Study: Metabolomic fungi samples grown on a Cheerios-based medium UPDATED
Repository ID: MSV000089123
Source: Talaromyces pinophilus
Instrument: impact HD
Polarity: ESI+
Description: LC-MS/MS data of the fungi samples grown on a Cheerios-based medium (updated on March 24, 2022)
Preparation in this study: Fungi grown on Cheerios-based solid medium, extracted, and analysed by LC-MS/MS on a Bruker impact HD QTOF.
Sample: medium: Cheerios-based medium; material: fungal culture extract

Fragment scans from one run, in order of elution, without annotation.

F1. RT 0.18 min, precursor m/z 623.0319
246.921	8%;
291.936	6%;
311.946	7%;
331.953	5%;
333.908	5%;
333.951	7%;
351.966	12%;
352.940	4%;
353.958	5%;
354.937	4%;
373.960	4%;
393.972	20%;
395.970	4%;
413.981	26%;
414.980	6%;
415.969	7%;
435.987	4%;
455.987	15%;
457.986	4%;
475.989	21%;
477.988	38%;
478.985	7%;
539.924	4%;
540.005	98%;
541.010	14%;
558.014	33%;
559.018	5%;
623.032	100%

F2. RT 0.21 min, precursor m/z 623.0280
246.924	3%;
248.981	3%;
288.922	3%;
289.942	6%;
290.925	3%;
311.947	4%;
331.951	10%;
351.957	5%;
393.968	17%;
413.976	10%;
415.969	7%;
416.964	3%;
455.989	25%;
457.984	5%;
475.989	18%;
477.988	20%;
540.003	66%;
541.008	10%;
558.016	16%;
559.010	3%;
623.031	100%

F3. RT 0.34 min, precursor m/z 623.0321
269.934	9%;
287.947	7%;
288.927	4%;
289.942	5%;
291.932	5%;
309.124	5%;
316.938	5%;
329.953	4%;
331.950	9%;
332.930	5%;
349.966	8%;
393.968	20%;
394.965	4%;
413.972	8%;
414.988	5%;
415.972	10%;
435.978	4%;
455.994	16%;
457.980	5%;
475.997	11%;
477.990	39%;
478.992	4%;
540.005	80%;
541.005	14%;
558.016	21%;
623.033	100%

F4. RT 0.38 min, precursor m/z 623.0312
268.987	7%;
289.944	6%;
290.929	5%;
331.951	6%;
333.952	6%;
334.931	4%;
351.965	5%;
353.947	4%;
393.968	18%;
413.974	10%;
415.973	8%;
455.984	20%;
457.986	8%;
475.989	17%;
476.997	4%;
477.992	23%;
478.992	6%;
540.002	73%;
541.017	13%;
558.018	25%;
559.017	6%;
623.030	100%

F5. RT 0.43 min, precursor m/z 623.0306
125.989	5%;
290.925	3%;
291.933	5%;
309.947	5%;
311.000	3%;
311.949	3%;
331.955	11%;
351.958	10%;
352.019	3%;
371.961	3%;
393.969	16%;
411.988	4%;
413.971	8%;
415.965	7%;
455.987	14%;
457.984	4%;
475.996	20%;
477.987	29%;
478.978	4%;
540.008	74%;
541.013	9%;
558.012	26%;
559.018	6%;
623.032	100%

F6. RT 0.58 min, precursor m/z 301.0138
107.058	6%;
108.067	31%;
117.074	5%;
121.099	5%;
123.078	9%;
132.074	5%;
158.981	5%;
170.067	7%;
183.102	5%;
185.080	31%;
186.089	100%;
187.095	9%;
189.032	5%;
204.029	12%;
219.045	8%;
221.060	39%;
222.061	7%;
223.058	11%

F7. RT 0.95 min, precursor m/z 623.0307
125.991	6%;
147.002	4%;
186.963	5%;
229.988	4%;
249.984	4%;
265.945	5%;
267.943	4%;
269.935	7%;
329.953	9%;
331.953	6%;
333.945	5%;
353.938	5%;
373.975	4%;
393.969	24%;
413.975	9%;
415.966	11%;
455.982	18%;
475.989	21%;
476.998	4%;
477.988	42%;
540.006	97%;
541.001	8%;
558.016	25%;
559.015	4%;
623.035	100%

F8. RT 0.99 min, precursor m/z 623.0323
125.988	5%;
168.001	7%;
248.981	6%;
269.935	5%;
289.944	4%;
291.936	6%;
351.957	14%;
353.949	7%;
393.968	15%;
413.976	10%;
414.971	4%;
415.973	8%;
416.953	5%;
455.988	19%;
475.990	17%;
477.991	29%;
478.980	6%;
519.992	6%;
540.008	91%;
541.005	11%;
558.015	31%;
559.014	6%;
623.029	100%

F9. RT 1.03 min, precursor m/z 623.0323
267.939	5%;
289.941	5%;
291.941	5%;
309.129	5%;
311.948	6%;
331.949	7%;
351.956	10%;
371.966	5%;
373.961	5%;
393.971	21%;
394.973	5%;
395.967	5%;
413.976	14%;
415.977	18%;
455.990	15%;
457.977	4%;
475.989	17%;
477.988	35%;
540.005	100%;
541.004	12%;
558.012	24%;
602.021	5%;
623.033	93%

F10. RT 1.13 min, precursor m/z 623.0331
168.002	4%;
289.938	6%;
290.926	5%;
292.922	4%;
311.943	4%;
331.951	9%;
349.965	9%;
351.962	5%;
373.967	7%;
391.974	4%;
393.969	22%;
395.964	4%;
413.976	8%;
415.969	21%;
435.960	4%;
455.993	11%;
457.986	5%;
475.989	20%;
477.987	38%;
478.974	4%;
497.998	4%;
540.005	98%;
540.998	9%;
558.017	28%;
559.024	3%;
602.019	5%;
623.032	100%

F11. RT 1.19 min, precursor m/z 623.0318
204.975	4%;
245.938	4%;
269.938	5%;
287.950	7%;
309.960	4%;
329.956	5%;
331.955	9%;
343.024	4%;
351.956	12%;
393.968	22%;
413.978	4%;
415.975	10%;
455.993	19%;
457.984	6%;
475.991	20%;
477.992	26%;
478.990	6%;
540.004	93%;
541.018	6%;
558.013	25%;
559.017	8%;
623.035	100%

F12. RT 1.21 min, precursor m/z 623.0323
269.938	5%;
288.933	3%;
290.925	3%;
291.935	6%;
309.169	4%;
309.949	5%;
329.951	4%;
331.953	5%;
333.946	4%;
352.939	8%;
353.963	4%;
371.975	3%;
373.964	3%;
393.971	7%;
411.977	4%;
413.983	7%;
415.973	11%;
455.987	16%;
457.985	9%;
458.990	3%;
475.990	14%;
477.991	17%;
478.979	5%;
540.006	76%;
541.013	11%;
558.020	27%;
559.019	6%;
623.033	100%

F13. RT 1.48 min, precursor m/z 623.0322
206.973	5%;
269.933	6%;
274.924	4%;
292.923	4%;
331.948	7%;
332.934	4%;
333.953	5%;
337.105	4%;
351.957	4%;
353.949	8%;
354.929	4%;
393.971	22%;
395.964	5%;
413.977	11%;
415.975	11%;
455.988	11%;
475.991	28%;
477.991	29%;
478.985	4%;
519.999	4%;
540.005	96%;
541.003	7%;
558.014	26%;
623.033	100%

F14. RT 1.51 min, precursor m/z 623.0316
270.981	3%;
287.944	6%;
290.928	9%;
291.940	4%;
292.913	4%;
329.957	4%;
331.951	9%;
351.963	6%;
352.946	5%;
353.952	6%;
373.964	4%;
391.975	4%;
393.966	13%;
413.978	11%;
415.966	4%;
416.961	4%;
455.986	9%;
457.975	6%;
475.989	15%;
477.990	25%;
478.992	7%;
496.002	4%;
540.005	71%;
541.008	11%;
558.017	33%;
602.020	5%;
623.032	100%

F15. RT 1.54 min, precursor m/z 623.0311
206.964	4%;
247.931	5%;
290.926	8%;
291.945	10%;
329.960	4%;
331.952	12%;
336.945	7%;
351.960	8%;
353.957	12%;
391.974	8%;
393.972	19%;
395.959	4%;
413.979	12%;
415.974	20%;
416.945	4%;
455.986	14%;
457.978	8%;
475.994	24%;
476.991	6%;
477.985	31%;
479.000	6%;
540.005	100%;
541.018	11%;
558.014	26%;
623.032	100%

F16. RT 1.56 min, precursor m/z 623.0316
208.964	3%;
212.911	3%;
274.927	5%;
287.941	5%;
288.936	3%;
290.925	6%;
292.920	4%;
308.939	4%;
331.952	4%;
333.955	4%;
337.106	4%;
351.960	7%;
373.969	4%;
393.970	19%;
395.965	4%;
413.975	12%;
414.958	5%;
415.969	11%;
455.984	17%;
475.989	19%;
477.989	22%;
496.000	5%;
540.003	85%;
541.006	8%;
558.018	21%;
623.033	100%

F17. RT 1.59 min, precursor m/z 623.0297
248.984	3%;
254.923	4%;
269.939	5%;
287.941	3%;
289.933	4%;
311.945	4%;
331.959	4%;
351.963	4%;
393.976	9%;
413.974	10%;
415.972	13%;
455.985	15%;
456.989	4%;
475.994	20%;
477.986	21%;
478.970	5%;
540.002	80%;
541.012	11%;
558.016	36%;
559.013	5%;
623.033	100%

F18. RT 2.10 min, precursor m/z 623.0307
164.956	4%;
184.965	3%;
265.943	4%;
287.948	4%;
290.932	4%;
291.936	9%;
331.956	8%;
349.968	4%;
351.964	5%;
353.956	5%;
393.968	12%;
394.956	5%;
413.974	14%;
415.973	14%;
455.988	13%;
475.990	19%;
477.992	23%;
478.989	8%;
519.996	4%;
540.007	73%;
541.001	12%;
558.016	38%;
623.029	100%

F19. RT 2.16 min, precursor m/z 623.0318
125.988	5%;
167.998	4%;
269.933	4%;
274.927	5%;
289.948	6%;
329.959	4%;
331.957	13%;
349.967	4%;
351.956	6%;
373.961	6%;
393.971	13%;
395.964	6%;
413.983	7%;
415.965	5%;
455.988	14%;
475.993	19%;
477.990	33%;
478.986	8%;
495.993	4%;
519.996	4%;
540.004	66%;
541.008	12%;
558.015	26%;
623.032	100%

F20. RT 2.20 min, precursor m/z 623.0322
125.988	4%;
199.167	6%;
269.936	4%;
285.949	5%;
289.940	5%;
311.172	4%;
331.951	7%;
333.952	6%;
353.948	4%;
354.955	4%;
373.959	4%;
391.979	4%;
393.972	15%;
395.961	5%;
411.983	4%;
413.975	13%;
415.976	15%;
416.958	4%;
455.989	15%;
457.987	8%;
475.992	17%;
477.992	28%;
478.987	6%;
538.010	4%;
540.006	91%;
541.007	4%;
558.019	22%;
623.031	100%

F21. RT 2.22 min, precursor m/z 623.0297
125.990	5%;
204.972	4%;
206.969	5%;
229.920	5%;
290.926	4%;
291.937	5%;
329.953	4%;
331.959	9%;
349.964	5%;
351.959	9%;
373.964	6%;
393.973	33%;
395.963	5%;
413.979	11%;
415.972	11%;
433.986	4%;
455.988	26%;
457.987	4%;
475.990	19%;
477.986	21%;
540.004	93%;
541.010	18%;
558.015	31%;
559.028	6%;
623.030	100%

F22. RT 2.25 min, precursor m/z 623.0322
267.114	4%;
267.936	5%;
268.926	5%;
269.939	4%;
287.950	8%;
289.940	4%;
290.928	5%;
309.958	4%;
311.958	5%;
331.953	11%;
351.963	9%;
352.946	6%;
353.951	8%;
354.938	4%;
393.962	11%;
394.974	4%;
395.965	5%;
413.971	11%;
415.967	7%;
455.985	13%;
457.977	9%;
475.987	10%;
477.988	34%;
478.981	6%;
540.009	89%;
541.002	11%;
558.012	22%;
623.032	100%

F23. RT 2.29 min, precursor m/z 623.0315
125.990	9%;
272.936	5%;
287.950	5%;
289.936	6%;
309.946	5%;
351.962	10%;
373.966	4%;
391.972	4%;
393.970	20%;
413.982	20%;
415.970	12%;
455.988	17%;
475.993	17%;
477.988	25%;
478.990	4%;
540.007	100%;
541.003	17%;
558.012	29%;
559.030	4%;
623.035	96%

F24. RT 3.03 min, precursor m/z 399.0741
123.041	3%;
159.080	15%;
174.066	2%;
177.053	6%;
177.090	5%;
179.033	100%;
180.035	6%;
181.086	3%;
182.046	2%;
187.074	4%;
188.078	3%;
191.071	12%;
203.071	6%;
205.085	10%;
209.077	3%;
215.069	33%;
216.075	9%;
217.086	3%;
231.062	11%;
232.070	3%;
233.080	11%;
234.085	3%;
241.049	9%;
247.042	4%;
259.059	12%;
263.037	5%;
266.108	3%;
279.083	3%

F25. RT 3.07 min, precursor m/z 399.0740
95.048	4%;
97.064	3%;
155.049	3%;
159.081	7%;
177.016	4%;
177.051	4%;
177.087	3%;
179.033	100%;
180.035	14%;
183.040	2%;
187.075	6%;
189.089	4%;
191.069	11%;
195.027	4%;
203.069	7%;
205.085	6%;
209.078	4%;
215.069	24%;
216.075	5%;
217.050	3%;
217.087	4%;
225.118	4%;
231.064	9%;
233.080	11%;
234.086	4%;
241.050	6%;
259.059	9%;
279.091	6%

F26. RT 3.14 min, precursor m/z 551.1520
123.041	2%;
193.079	3%;
233.081	11%;
237.111	3%;
255.119	3%;
257.075	8%;
258.087	3%;
267.120	2%;
269.139	4%;
273.074	32%;
274.074	3%;
279.121	3%;
283.059	5%;
291.118	3%;
293.135	3%;
295.103	4%;
295.153	4%;
299.050	8%;
299.107	3%;
300.056	4%;
301.068	100%;
302.071	14%;
303.082	19%;
307.153	2%;
309.130	4%;
325.163	2%;
337.122	2%;
350.217	3%

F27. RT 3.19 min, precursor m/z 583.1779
109.063	7%;
181.084	11%;
197.072	7%;
209.076	14%;
237.111	8%;
249.109	6%;
251.087	10%;
261.075	8%;
267.119	11%;
279.127	6%;
281.107	7%;
295.113	10%;
295.145	13%;
301.066	41%;
302.073	15%;
303.081	100%;
304.088	29%;
307.113	16%;
307.151	17%;
309.127	13%;
309.166	11%;
310.169	9%;
311.151	12%;
325.165	9%;
327.138	6%;
329.151	9%;
341.152	7%;
551.104	6%

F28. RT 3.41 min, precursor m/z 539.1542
97.065	3%;
123.039	3%;
165.048	3%;
177.020	4%;
207.096	4%;
209.075	10%;
209.127	4%;
219.057	6%;
223.095	5%;
243.066	7%;
251.090	4%;
255.113	4%;
261.075	100%;
262.080	13%;
267.117	5%;
269.137	6%;
279.119	3%;
283.109	4%;
285.078	4%;
293.134	9%;
295.115	5%;
295.155	6%;
303.084	3%;
311.111	4%;
311.150	3%;
323.144	5%;
378.233	4%;
537.219	3%

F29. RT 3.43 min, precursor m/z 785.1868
217.086	10%;
261.075	100%;
262.078	12%;
481.087	3%;
482.099	2%;
524.110	9%;
525.117	9%;
526.114	5%;
527.116	5%;
741.174	3%;
742.169	7%;
743.167	5%;
744.166	4%;
785.188	52%

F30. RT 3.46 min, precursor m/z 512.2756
140.070	4%;
158.080	3%;
192.137	4%;
206.117	5%;
261.074	5%;
268.133	3%;
435.227	100%;
436.231	32%;
437.233	5%;
452.253	6%;
477.238	6%;
495.249	62%;
496.250	20%;
497.257	5%;
512.276	49%

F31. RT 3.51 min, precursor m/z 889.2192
123.040	4%;
233.084	18%;
251.091	16%;
255.063	6%;
273.075	100%;
274.075	8%;
291.085	15%;
310.061	46%;
311.022	5%;
311.063	4%;
313.067	9%;
319.070	5%;
347.046	13%;
365.053	7%;
427.100	7%;
448.262	5%;
457.259	4%;
541.135	4%;
549.141	5%;
559.143	10%;
567.113	5%;
575.124	18%;
593.135	8%;
601.100	4%;
602.113	4%;
605.119	7%;
619.119	18%;
620.114	4%

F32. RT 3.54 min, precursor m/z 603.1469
97.064	7%;
123.040	9%;
137.056	7%;
197.074	13%;
209.081	10%;
255.065	12%;
255.117	9%;
261.077	14%;
269.137	11%;
273.072	17%;
274.084	6%;
290.170	12%;
311.143	7%;
313.068	100%;
323.142	8%;
329.036	6%;
329.157	9%;
342.134	10%;
347.044	9%;
365.053	10%;
513.113	24%;
541.104	35%;
542.100	9%;
559.123	13%;
569.102	25%;
570.106	7%;
587.114	34%;
588.122	13%

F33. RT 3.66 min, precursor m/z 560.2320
189.089	8%;
217.086	84%;
218.088	19%;
219.092	6%;
235.095	9%;
255.133	5%;
261.074	25%;
262.077	9%;
269.117	14%;
270.122	5%;
283.129	13%;
307.168	5%;
309.144	6%;
311.126	21%;
312.132	6%;
337.180	92%;
338.184	18%;
351.195	42%;
352.200	10%;
355.189	7%;
361.182	8%;
379.192	100%;
380.196	27%;
397.203	31%;
398.201	12%;
421.201	6%;
439.210	27%;
440.215	9%

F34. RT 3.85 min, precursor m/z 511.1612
123.040	7%;
123.080	8%;
137.056	7%;
139.075	14%;
165.019	9%;
177.018	8%;
179.069	10%;
181.083	11%;
193.085	7%;
195.031	17%;
203.072	7%;
209.075	10%;
215.072	9%;
233.083	7%;
237.104	7%;
243.066	11%;
249.108	8%;
251.091	8%;
251.124	10%;
261.076	100%;
262.080	21%;
265.113	7%;
267.123	13%;
279.118	8%;
449.160	23%;
493.151	18%;
494.161	9%;
508.257	9%

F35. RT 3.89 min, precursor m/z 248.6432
123.079	5%;
145.100	5%;
147.029	7%;
161.047	5%;
163.074	5%;
181.078	6%;
182.088	100%;
183.091	8%;
191.067	12%;
191.095	22%;
193.087	6%;
212.099	7%;
221.104	10%;
233.081	23%

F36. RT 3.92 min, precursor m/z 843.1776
123.040	3%;
137.056	4%;
151.037	100%;
152.040	12%;
207.098	2%;
253.099	3%;
281.134	2%;
413.168	2%;
419.279	2%;
425.212	3%;
427.193	3%;
501.105	2%;
543.112	2%;
547.085	14%;
548.094	3%;
697.116	6%

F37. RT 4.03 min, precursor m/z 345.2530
149.107	9%;
161.106	9%;
174.113	34%;
226.215	100%;
227.219	15%;
229.166	11%;
231.184	19%;
240.077	16%;
242.056	9%;
243.066	15%;
244.193	31%;
245.198	33%;
257.079	41%;
258.087	9%;
259.143	6%;
270.050	6%;
271.059	98%;
271.218	8%;
272.063	13%;
274.168	20%;
285.075	10%;
286.082	18%;
298.044	18%;
301.105	23%;
313.070	25%;
330.227	8%;
343.117	14%;
345.254	54%

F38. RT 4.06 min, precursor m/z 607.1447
217.049	9%;
247.059	38%;
248.062	6%;
257.079	10%;
259.060	100%;
260.062	16%;
283.060	20%;
295.061	12%;
301.070	12%;
313.073	5%;
319.081	5%;
425.100	5%;
427.080	5%;
451.083	5%;
453.095	8%;
455.077	45%;
456.078	12%;
469.094	16%;
473.086	9%;
479.076	13%;
480.078	6%;
483.105	8%;
497.089	9%;
501.118	19%;
502.122	7%;
513.114	8%;
515.098	44%;
516.105	15%

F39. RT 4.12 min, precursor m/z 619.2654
123.079	4%;
137.058	4%;
429.229	6%;
436.163	12%;
437.173	9%;
449.169	11%;
450.170	5%;
455.992	4%;
464.154	4%;
465.169	13%;
475.992	6%;
477.161	7%;
477.991	5%;
492.153	26%;
493.159	38%;
494.162	12%;
520.149	4%;
540.006	19%;
547.278	6%;
549.263	10%;
557.263	5%;
558.022	6%;
575.276	93%;
576.276	30%;
577.275	8%;
584.098	15%;
591.265	4%;
619.264	100%

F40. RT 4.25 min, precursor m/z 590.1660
123.040	7%;
137.054	4%;
181.080	5%;
195.101	4%;
197.073	7%;
209.073	4%;
253.194	4%;
302.104	5%;
314.100	5%;
452.108	6%;
453.121	3%;
454.120	5%;
458.119	4%;
468.107	8%;
470.125	17%;
471.123	6%;
480.111	6%;
488.125	4%;
498.120	54%;
499.122	19%;
500.124	5%;
516.132	9%;
517.135	6%;
558.140	100%;
559.144	22%;
560.156	7%;
572.155	8%;
590.167	19%

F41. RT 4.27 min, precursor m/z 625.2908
123.041	6%;
193.082	3%;
197.080	5%;
207.107	4%;
209.078	6%;
223.090	3%;
267.118	4%;
281.130	3%;
295.150	5%;
309.130	5%;
323.145	3%;
337.156	3%;
341.152	3%;
352.943	3%;
399.094	3%;
400.105	3%;
413.983	3%;
455.985	3%;
475.994	5%;
477.982	5%;
540.001	10%;
558.019	4%;
607.277	6%;
608.283	4%;
622.028	100%;
623.035	23%;
623.274	4%;
625.293	30%

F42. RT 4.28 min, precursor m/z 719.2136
123.041	2%;
137.055	3%;
163.111	2%;
197.078	2%;
438.071	3%;
440.080	2%;
470.070	2%;
496.077	9%;
497.083	3%;
498.077	6%;
499.078	3%;
533.091	2%;
535.093	2%;
551.099	4%;
553.096	3%;
561.084	2%;
575.095	1%;
592.102	3%;
593.108	10%;
594.099	4%;
595.107	7%;
643.193	3%;
675.224	8%;
676.231	4%;
677.220	4%;
701.207	2%;
703.204	2%;
719.214	100%

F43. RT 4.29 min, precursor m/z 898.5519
101.058	6%;
115.074	7%;
123.037	6%;
284.139	7%;
284.196	20%;
298.216	6%;
367.166	7%;
369.193	8%;
369.250	32%;
383.213	6%;
412.251	17%;
413.255	6%;
426.268	51%;
427.279	16%;
454.308	7%;
482.299	12%;
483.330	10%;
497.308	25%;
511.324	100%;
512.320	23%;
513.328	11%;
581.378	8%;
633.436	11%;
652.397	7%;
666.414	11%;
751.470	10%;
753.485	7%;
765.495	13%

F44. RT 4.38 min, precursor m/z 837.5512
151.039	9%;
201.163	5%;
233.080	22%;
234.085	4%;
247.168	9%;
251.121	5%;
271.166	4%;
287.202	9%;
327.233	13%;
328.237	4%;
337.250	6%;
355.265	11%;
365.246	25%;
366.254	8%;
383.260	53%;
384.263	17%;
385.267	5%;
401.268	100%;
402.272	36%;
403.280	9%;
419.208	18%;
419.279	64%;
420.285	21%;
421.211	6%;
421.254	5%;
441.260	21%;
457.230	5%;
835.434	4%

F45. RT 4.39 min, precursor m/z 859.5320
121.024	8%;
123.041	18%;
138.066	10%;
151.037	64%;
181.082	14%;
197.078	10%;
233.081	70%;
234.085	13%;
237.107	12%;
253.194	14%;
255.062	11%;
309.130	8%;
311.144	15%;
383.106	16%;
427.224	8%;
436.251	8%;
438.200	14%;
439.190	9%;
441.203	11%;
441.259	100%;
442.220	9%;
442.267	17%;
443.203	14%;
443.225	19%;
445.227	10%;
467.222	8%;
471.222	13%;
499.250	10%

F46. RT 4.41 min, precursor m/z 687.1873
429.227	5%;
504.085	6%;
505.094	5%;
506.087	5%;
507.089	5%;
517.093	8%;
518.091	4%;
519.086	7%;
521.069	3%;
533.089	9%;
534.089	3%;
535.084	6%;
545.087	9%;
547.086	4%;
560.074	14%;
561.082	32%;
562.080	14%;
563.081	20%;
564.084	5%;
615.200	3%;
617.190	5%;
643.198	73%;
644.200	29%;
645.194	47%;
646.196	16%;
647.193	6%;
659.194	6%;
687.187	100%

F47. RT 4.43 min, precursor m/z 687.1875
398.241	4%;
429.229	9%;
504.084	9%;
505.092	8%;
506.085	6%;
507.090	5%;
517.093	11%;
519.084	9%;
533.088	13%;
534.087	4%;
535.086	7%;
545.086	8%;
547.085	5%;
560.076	18%;
561.082	39%;
562.078	18%;
563.079	23%;
564.081	6%;
615.202	4%;
617.188	5%;
643.197	87%;
644.200	31%;
645.195	57%;
646.196	18%;
647.189	8%;
659.193	7%;
661.191	4%;
687.188	100%

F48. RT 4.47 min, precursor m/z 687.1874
123.041	9%;
195.097	7%;
197.080	9%;
209.078	11%;
398.249	7%;
429.230	9%;
504.084	12%;
505.091	10%;
517.093	15%;
519.078	11%;
521.060	6%;
533.091	16%;
535.082	7%;
545.092	12%;
560.076	24%;
561.084	45%;
562.077	18%;
563.078	24%;
564.086	9%;
615.199	6%;
617.185	11%;
643.198	94%;
644.201	33%;
645.195	60%;
646.200	10%;
647.190	8%;
659.198	9%;
687.188	100%

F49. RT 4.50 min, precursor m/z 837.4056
217.085	9%;
231.065	8%;
232.071	2%;
233.078	4%;
245.079	5%;
263.091	10%;
273.075	8%;
291.085	49%;
292.088	7%;
329.210	2%;
355.190	6%;
357.206	5%;
373.201	8%;
374.202	2%;
401.194	11%;
402.200	2%;
417.191	3%;
419.206	100%;
420.210	25%;
421.211	5%

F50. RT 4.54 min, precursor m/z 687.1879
123.039	10%;
137.056	7%;
195.096	7%;
294.280	31%;
412.171	6%;
429.229	9%;
437.192	19%;
438.194	6%;
504.086	7%;
506.091	7%;
512.050	7%;
517.092	13%;
519.088	7%;
533.092	12%;
543.070	7%;
545.086	9%;
560.076	11%;
561.083	39%;
562.085	21%;
563.082	19%;
564.084	6%;
643.197	100%;
644.197	38%;
645.194	50%;
646.199	10%;
647.196	9%;
659.195	8%;
687.188	100%

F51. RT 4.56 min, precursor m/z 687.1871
429.230	12%;
504.083	8%;
505.092	8%;
506.087	6%;
507.090	7%;
517.091	15%;
519.085	7%;
533.085	13%;
534.087	4%;
535.086	7%;
545.086	10%;
547.081	6%;
560.076	15%;
561.083	42%;
562.080	16%;
563.079	22%;
564.082	6%;
615.202	4%;
617.184	4%;
625.185	4%;
643.197	100%;
644.199	37%;
645.194	65%;
646.195	19%;
647.187	9%;
659.190	7%;
661.192	4%;
687.188	96%
